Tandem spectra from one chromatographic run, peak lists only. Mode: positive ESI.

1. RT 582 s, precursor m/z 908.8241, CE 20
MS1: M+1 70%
| M/Z | rel. int. |
| :-: | :-: |
| 109.103 | 50 |
| 121.106 | 70 |
| 123.114 | 38 |
| 123.121 | 41 |
| 135.119 | 34 |
| 137.125 | 53 |
| 147.122 | 37 |
| 149.131 | 100 |
| 161.135 | 43 |
| 163.151 | 96 |
| 175.149 | 51 |
| 187.148 | 31 |
| 189.163 | 30 |
| 233.218 | 32 |
| 393.355 | 42 |
| 613.564 | 30 |
| 614.570 | 34 |
| 651.413 | 36 |

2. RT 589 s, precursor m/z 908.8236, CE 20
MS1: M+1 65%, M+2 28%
| M/Z | rel. int. |
| :-: | :-: |
| 107.083 | 17 |
| 109.097 | 15 |
| 109.106 | 17 |
| 121.100 | 16 |
| 123.116 | 72 |
| 123.123 | 28 |
| 135.115 | 100 |
| 137.142 | 16 |
| 161.130 | 39 |
| 161.137 | 16 |
| 163.145 | 18 |
| 174.135 | 16 |
| 175.150 | 16 |
| 205.199 | 39 |
| 217.199 | 28 |
| 296.266 | 21 |
| 532.477 | 21 |
| 608.563 | 42 |

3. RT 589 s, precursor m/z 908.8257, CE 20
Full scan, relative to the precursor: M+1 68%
| M/Z | rel. int. |
| :-: | :-: |
| 109.097 | 20 |
| 109.104 | 83 |
| 119.090 | 24 |
| 123.119 | 26 |
| 135.119 | 61 |
| 137.134 | 45 |
| 149.131 | 84 |
| 163.150 | 34 |
| 175.146 | 26 |
| 177.161 | 44 |
| 189.164 | 30 |
| 192.169 | 24 |
| 227.170 | 100 |
| 468.442 | 29 |
| 605.529 | 22 |
| 606.555 | 25 |
| 613.564 | 25 |
| 908.827 | 67 |

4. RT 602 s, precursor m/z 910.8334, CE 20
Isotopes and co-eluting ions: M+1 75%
| M/Z | rel. int. |
| :-: | :-: |
| 109.093 | 78 |
| 110.106 | 100 |
| 119.087 | 37 |
| 121.090 | 40 |
| 121.104 | 47 |
| 123.111 | 40 |
| 123.119 | 46 |
| 135.116 | 33 |
| 137.131 | 52 |
| 147.118 | 36 |
| 149.135 | 70 |
| 163.147 | 44 |
| 174.136 | 79 |
| 177.162 | 64 |
| 178.157 | 35 |
| 191.174 | 42 |
| 327.318 | 33 |
| 613.579 | 49 |

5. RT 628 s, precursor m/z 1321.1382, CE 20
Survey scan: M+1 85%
| M/Z | rel. int. |
| :-: | :-: |
| 523.466 | 100 |
| 524.445 | 7 |
| 524.477 | 16 |
| 763.646 | 9 |
| 1019.857 | 13 |
| 1020.834 | 12 |
| 1020.880 | 5 |
| 1103.933 | 37 |
| 1104.938 | 31 |
| 1105.960 | 8 |
| 1321.133 | 56 |

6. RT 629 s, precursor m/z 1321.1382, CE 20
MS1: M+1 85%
| M/Z | rel. int. |
| :-: | :-: |
| 523.469 | 100 |
| 524.475 | 36 |
| 524.509 | 7 |
| 525.477 | 6 |
| 763.642 | 13 |
| 764.643 | 6 |
| 1019.810 | 11 |
| 1019.860 | 9 |
| 1020.842 | 14 |
| 1103.935 | 41 |
| 1104.950 | 28 |
| 1105.928 | 5 |
| 1321.147 | 69 |

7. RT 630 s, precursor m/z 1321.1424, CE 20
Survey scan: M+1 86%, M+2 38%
| M/Z | rel. int. |
| :-: | :-: |
| 523.470 | 100 |
| 524.472 | 20 |
| 524.500 | 4 |
| 763.640 | 8 |
| 1019.823 | 30 |
| 1020.846 | 7 |
| 1021.847 | 7 |
| 1103.927 | 30 |
| 1103.969 | 13 |
| 1104.908 | 9 |
| 1104.957 | 12 |
| 1105.951 | 6 |
| 1321.142 | 69 |

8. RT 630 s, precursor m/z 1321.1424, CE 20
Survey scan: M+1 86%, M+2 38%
| M/Z | rel. int. |
| :-: | :-: |
| 402.123 | 5 |
| 523.467 | 100 |
| 524.475 | 31 |
| 763.638 | 14 |
| 764.646 | 5 |
| 1019.843 | 18 |
| 1020.820 | 13 |
| 1020.880 | 16 |
| 1021.844 | 6 |
| 1103.935 | 57 |
| 1104.932 | 55 |
| 1105.954 | 7 |
| 1321.145 | 80 |

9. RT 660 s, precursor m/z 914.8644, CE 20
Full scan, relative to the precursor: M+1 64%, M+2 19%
| M/Z | rel. int. |
| :-: | :-: |
| 108.091 | 35 |
| 109.104 | 80 |
| 121.098 | 59 |
| 123.116 | 82 |
| 135.115 | 100 |
| 136.093 | 58 |
| 137.131 | 30 |
| 149.130 | 31 |
| 149.139 | 50 |
| 163.143 | 29 |
| 163.153 | 29 |
| 175.146 | 42 |
| 191.184 | 37 |
| 215.175 | 28 |
| 215.186 | 65 |
| 297.263 | 35 |
| 365.321 | 39 |
| 613.574 | 54 |

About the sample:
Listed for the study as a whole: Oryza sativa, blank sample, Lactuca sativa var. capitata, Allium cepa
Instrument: Waters Xevo G2 Q-Tof
Run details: tissue: vegetative shoot apex, leaf; organism: Ananas comosus
Title: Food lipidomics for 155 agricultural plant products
